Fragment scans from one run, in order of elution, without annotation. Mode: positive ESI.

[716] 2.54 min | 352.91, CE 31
123.18 17
162.16 20
202.08 15
203.00 10
214.09 40
215.03 35
216.13 47
217.14 10
232.03 14
294.22 39
295.20 9
308.05 13
311.23 100
312.17 11
325.23 10
333.13 9
334.26 15
335.13 20

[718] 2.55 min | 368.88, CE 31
110.26 14
185.01 100
297.21 28
298.12 8
322.21 8
324.24 20
337.10 11
338.25 34
339.11 38
340.05 16
341.12 12
342.18 8
350.16 18
351.14 24
352.26 11
359.62 11
360.47 18
361.26 15

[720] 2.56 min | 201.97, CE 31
110.13 4
111.12 7
113.19 4
127.22 7
129.06 15
142.05 11
143.17 17
155.03 5
156.00 8
157.08 9
158.00 4
159.09 100
160.15 16
173.34 5
175.12 4
183.06 23
184.16 47
185.14 22

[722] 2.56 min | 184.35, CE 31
109.40 9
110.09 100
138.94 2
156.90 3
167.06 35

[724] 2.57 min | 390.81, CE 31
149.09 3
207.06 100
302.35 2
303.22 13
320.85 3
347.17 6
348.19 3
372.21 3
373.16 2

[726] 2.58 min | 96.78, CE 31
55.20 18
67.07 15
68.15 4
69.17 97
79.10 100
82.30 8

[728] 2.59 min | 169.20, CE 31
150.12 15
151.12 100
152.09 3

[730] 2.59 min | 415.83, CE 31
225.10 8
312.33 8
326.81 10
340.14 18
342.20 6
343.05 13
353.12 8
354.84 6
356.02 29
357.11 45
371.21 24
372.14 11
381.17 8
383.99 9
396.31 11
397.26 17
398.26 100
399.12 77

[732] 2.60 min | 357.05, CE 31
340.12 100

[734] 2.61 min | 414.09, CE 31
301.29 8
327.09 5
328.21 8
338.17 6
339.17 7
340.26 7
341.15 10
342.21 5
354.98 100
356.17 9
366.98 7
367.79 8
368.45 6
370.02 6
381.01 5
394.66 5
395.87 33
397.12 40

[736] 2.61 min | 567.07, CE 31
177.05 6
205.01 7
333.05 6
511.57 100
515.81 15
516.61 3
549.16 3
558.12 11

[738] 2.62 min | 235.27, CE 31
86.10 100
87.10 4

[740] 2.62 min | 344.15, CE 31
327.18 100

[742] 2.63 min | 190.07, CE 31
144.18 7
172.03 100
173.02 8
190.04 22

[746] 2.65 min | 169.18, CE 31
150.17 17
151.18 100
152.16 3

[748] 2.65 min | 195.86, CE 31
163.94 100
167.13 2
177.07 5
178.06 4

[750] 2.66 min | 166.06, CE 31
110.18 3
111.14 5
119.05 7
120.09 100
121.15 6
123.17 18
132.06 6
132.99 30
134.03 15
135.05 12
136.22 5
137.07 24
138.10 75
139.16 7
147.13 8
148.18 21
149.05 73
151.02 3

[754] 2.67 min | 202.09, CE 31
154.09 4
155.12 31
156.04 100
157.14 7
184.04 4
184.96 9

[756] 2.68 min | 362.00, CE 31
344.09 100

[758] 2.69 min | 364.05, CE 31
345.17 59
346.13 100

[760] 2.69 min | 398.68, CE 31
125.00 23
156.09 18
180.05 18
199.92 25
243.84 22
246.08 60
247.11 35
264.05 17
307.43 20
308.22 27
340.30 18
352.22 81
353.29 26
354.14 78
355.42 22
380.15 100
381.14 35
382.06 35

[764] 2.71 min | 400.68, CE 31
154.13 10
155.16 5
196.20 10
200.03 100
201.06 83
292.06 3
331.34 4
341.35 13
342.46 4
353.32 4
354.14 7
355.10 3
356.19 4
368.19 5
372.24 4
381.96 17
383.15 5
385.15 4

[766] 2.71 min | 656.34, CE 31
245.17 3
528.13 3
546.25 4
563.13 4
569.28 4
591.02 3
595.45 23
623.20 6
627.67 3
630.19 4
632.55 4
636.76 8
638.58 4
643.15 7
644.09 7
644.79 100
645.89 4
647.55 7

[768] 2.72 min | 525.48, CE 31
181.14 4
217.14 12
227.03 3
245.07 22
319.10 4
359.14 3
416.22 7
427.13 5
476.68 13
483.93 100
498.67 4
501.20 4
504.57 3
507.02 6
511.47 62
512.29 4
514.82 27
515.81 12

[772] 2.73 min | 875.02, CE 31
664.20 32
673.25 12
691.32 12
720.42 14
721.10 14
793.59 43
817.29 28
823.20 100
824.49 18
826.22 12
829.23 18
830.42 32
831.37 13
836.45 40
837.41 18
853.27 30
862.85 60
863.83 29

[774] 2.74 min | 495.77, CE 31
156.12 4
165.12 17
242.03 11
259.09 36
260.14 4
276.11 100
277.20 18
384.46 3
427.11 3
440.62 5
441.49 3
449.46 7
450.67 4
461.17 5
477.81 4
482.32 8
486.81 46
487.62 4

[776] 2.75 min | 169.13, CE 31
150.18 33
151.10 100
152.10 5

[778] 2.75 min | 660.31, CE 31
242.00 2
259.08 10
276.10 25
277.14 3
549.98 3
562.57 9
568.67 100
605.43 5
606.60 4
608.86 2
614.55 4
645.42 2
648.67 20

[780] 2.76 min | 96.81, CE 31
55.19 29
67.04 4
69.11 67
79.16 100
97.15 5

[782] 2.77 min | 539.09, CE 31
377.15 100

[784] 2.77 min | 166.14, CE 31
119.03 2
120.09 44
121.13 2
123.19 8
132.97 8
134.02 8
134.98 6
136.07 2
137.07 4
138.12 39
139.19 3
147.05 3
148.96 100

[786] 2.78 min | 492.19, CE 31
165.06 22
242.10 12
259.05 38
259.95 6
276.08 100
277.11 16
350.19 4
423.26 6
440.87 6
449.29 8
450.40 3
451.15 4
464.40 3
468.78 5
474.49 9
478.93 9
483.18 50
483.89 10

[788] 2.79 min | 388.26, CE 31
371.22 100

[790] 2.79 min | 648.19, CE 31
242.12 5
259.10 12
276.12 29
277.24 5
531.54 9
550.19 3
555.80 2
556.44 100
593.10 3
599.36 9
605.42 4
623.10 13
636.48 24

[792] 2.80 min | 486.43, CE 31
165.13 18
242.03 12
259.09 41
260.16 9
276.17 100
277.21 17
341.23 3
417.60 5
418.88 6
438.27 5
440.66 8
441.64 3
445.08 14
456.77 3
463.51 10
467.59 20
468.59 3
477.62 4

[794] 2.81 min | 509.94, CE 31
177.11 24
178.16 3
205.01 27
206.06 3
333.10 14
334.14 3
350.18 2
449.41 9
450.36 3
454.44 100
458.81 79
459.59 2
492.19 3
493.83 2
496.68 3
497.56 2
501.07 9

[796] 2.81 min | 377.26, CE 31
243.11 100
244.12 12
359.19 14
360.23 3

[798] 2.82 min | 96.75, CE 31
55.10 64
67.16 15
68.05 8
69.19 92
78.46 21
79.19 100
97.14 17

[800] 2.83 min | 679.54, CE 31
205.04 4
333.13 7
437.51 4
549.79 7
550.46 5
562.47 4
568.66 25
599.31 15
599.98 8
604.95 9
605.71 100
611.28 21
633.80 12
660.46 3
661.61 4
666.22 3
667.39 13
668.01 9

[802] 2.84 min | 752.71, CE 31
355.28 31
605.36 32
631.02 34
698.29 66
702.25 31
716.53 57
718.13 82
723.04 91
724.87 46
731.00 47
733.28 36
734.22 100
735.37 75
736.16 63
737.83 69
739.09 47
739.75 65
742.32 44

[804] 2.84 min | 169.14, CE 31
141.25 2
150.10 41
151.13 100

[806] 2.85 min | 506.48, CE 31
177.17 31
178.14 4
205.10 25
206.00 3
333.07 14
334.15 2
446.25 3
449.15 3
450.37 7
450.99 100
455.32 88
463.14 3
488.89 6
492.15 3
494.94 2
497.53 6
498.20 3

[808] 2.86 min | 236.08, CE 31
86.14 3
104.17 5
159.12 2
178.39 2
179.17 7
189.00 5
191.17 3
193.20 3
195.04 2
201.09 100
204.94 30
207.04 9
209.05 3
217.06 10
218.28 20
219.00 26
222.93 13

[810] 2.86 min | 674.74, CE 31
205.04 5
333.08 11
430.42 6
543.09 12
557.98 7
563.91 41
590.67 5
594.75 33
599.48 6
600.67 100
601.32 54
605.33 4
606.47 24
607.17 6
628.90 11
659.41 7
660.26 4
662.90 29

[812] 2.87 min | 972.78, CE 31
919.97 16
925.61 16
928.55 19
929.23 36
930.28 16
932.35 51
933.10 21
939.82 31
941.15 16
942.48 28
943.32 47
944.31 28
946.71 100
947.94 16
950.17 24
958.55 21
960.01 17
961.75 19

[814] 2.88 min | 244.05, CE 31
198.02 100
199.08 3
226.93 8

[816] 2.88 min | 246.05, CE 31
199.02 9
199.95 100
201.06 6
228.92 10

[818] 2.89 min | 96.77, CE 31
55.11 39
67.02 5
68.17 6
69.13 100
79.16 86
97.14 10

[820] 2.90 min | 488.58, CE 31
198.07 17
199.24 6
200.03 16
243.98 100
245.13 28
246.08 64
274.28 4
304.16 8
316.29 6
368.29 4
428.18 9
452.14 5
455.73 6
467.15 5
469.25 4
470.24 12
471.26 8
478.58 4

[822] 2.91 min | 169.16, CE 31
137.07 2
150.18 39
151.10 100
152.18 6

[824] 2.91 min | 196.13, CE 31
150.13 7
164.03 16
178.01 100
179.09 8

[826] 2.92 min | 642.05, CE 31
415.11 8
493.26 6
512.33 6
529.19 12
562.63 20
568.19 7
568.83 100
570.26 8
590.60 11
594.82 18
599.48 37
605.26 26
606.00 30
608.08 8
611.17 16
612.81 9
617.56 11
632.92 12

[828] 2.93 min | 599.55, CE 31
217.16 7
245.05 18
359.09 4
416.22 5
493.21 9
500.20 4
528.16 4
534.07 9
538.25 23
539.08 6
546.23 5
561.65 4
562.79 9
563.55 3
568.77 100
579.69 4
586.17 40
590.48 41

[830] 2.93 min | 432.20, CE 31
415.20 100

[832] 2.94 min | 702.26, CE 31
518.23 17
592.47 9
599.98 16
641.38 9
644.46 16
649.55 17
650.23 8
654.43 7
657.66 8
661.19 18
664.91 100
665.54 83
666.19 80
679.00 10
682.62 34
684.23 30
687.41 12
693.30 19

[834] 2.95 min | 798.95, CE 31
550.07 24
563.28 21
605.50 18
673.18 21
674.23 21
679.32 19
691.24 30
711.43 41
717.16 30
717.80 58
739.23 31
753.26 37
754.34 34
760.34 36
760.94 20
783.68 22
786.93 100
787.70 47

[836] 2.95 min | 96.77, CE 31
55.11 62
67.25 5
69.06 93
79.08 100

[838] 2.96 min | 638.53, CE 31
415.17 8
488.53 9
529.30 12
558.06 9
564.00 100
569.23 11
587.16 6
591.58 23
594.81 7
595.95 19
600.56 42
601.30 20
604.16 6
606.62 21
609.26 9
622.99 6
629.25 15
629.90 7

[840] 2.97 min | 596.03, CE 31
217.09 7
245.01 19
359.10 4
416.19 6
488.58 6
528.14 4
530.55 5
534.92 28
546.22 5
558.01 8
563.16 19
564.21 100
567.08 5
568.76 8
576.79 4
582.76 35
586.28 9
586.98 30

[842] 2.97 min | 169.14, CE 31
141.13 3
150.11 50
151.08 100

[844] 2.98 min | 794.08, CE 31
546.14 19
563.19 14
668.45 21
674.41 40
691.22 21
706.82 23
712.75 69
731.98 14
742.72 19
748.44 32
749.52 22
750.19 27
755.31 14
756.06 34
767.71 15
776.55 24
781.71 23
782.56 100

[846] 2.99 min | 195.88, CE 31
163.90 100
177.09 5
178.06 7

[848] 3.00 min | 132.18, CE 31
86.12 100

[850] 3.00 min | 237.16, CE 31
178.07 22
179.15 2
195.05 100
196.05 9
219.20 3
220.06 25
221.13 4

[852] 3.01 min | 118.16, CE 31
72.11 100
100.09 3

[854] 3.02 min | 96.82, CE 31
55.15 63
67.08 10
68.19 8
69.14 86
79.12 100
96.98 9

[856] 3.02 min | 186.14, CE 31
110.09 100
111.18 9
116.15 6
123.13 9
126.09 7
139.07 15
140.11 15
141.00 7
143.06 6
149.26 6
153.12 6
153.97 9
157.08 11
158.24 6
167.06 82
168.20 42
169.06 47
170.04 10

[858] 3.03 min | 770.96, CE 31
452.56 5
600.01 7
608.32 9
609.37 3
649.40 5
650.11 3
684.02 3
693.23 28
693.86 24
699.26 5
716.98 20
717.73 8
720.42 9
721.15 4
724.30 14
726.49 100
745.97 5
759.01 3

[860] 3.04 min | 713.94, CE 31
627.81 4
642.17 4
651.34 4
655.00 2
656.06 3
660.36 8
663.75 5
664.45 4
669.41 3
672.86 8
675.28 100
676.94 2
677.86 2
679.33 4
701.31 6
702.04 3

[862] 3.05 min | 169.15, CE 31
136.98 2
141.14 4
150.15 56
151.12 100

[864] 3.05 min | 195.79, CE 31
151.06 2
163.90 100
177.09 7
178.04 7
179.04 2

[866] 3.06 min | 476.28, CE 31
459.20 100

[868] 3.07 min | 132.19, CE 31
86.11 100

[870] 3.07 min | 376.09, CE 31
340.19 3
358.11 100

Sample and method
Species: Rattus norvegicus
MS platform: Thermo Q Exactive Orbitrap
Study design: Study of cerebral metabolite pools in rat brain after acute cocaine injection and after withdrawal following repeated cocaine, compared with controls.
Method: positive mode, reversed phase C18-PFP
Material: brain tissue
Run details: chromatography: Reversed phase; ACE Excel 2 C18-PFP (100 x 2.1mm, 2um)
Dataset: Cocaine administration and withdrawal
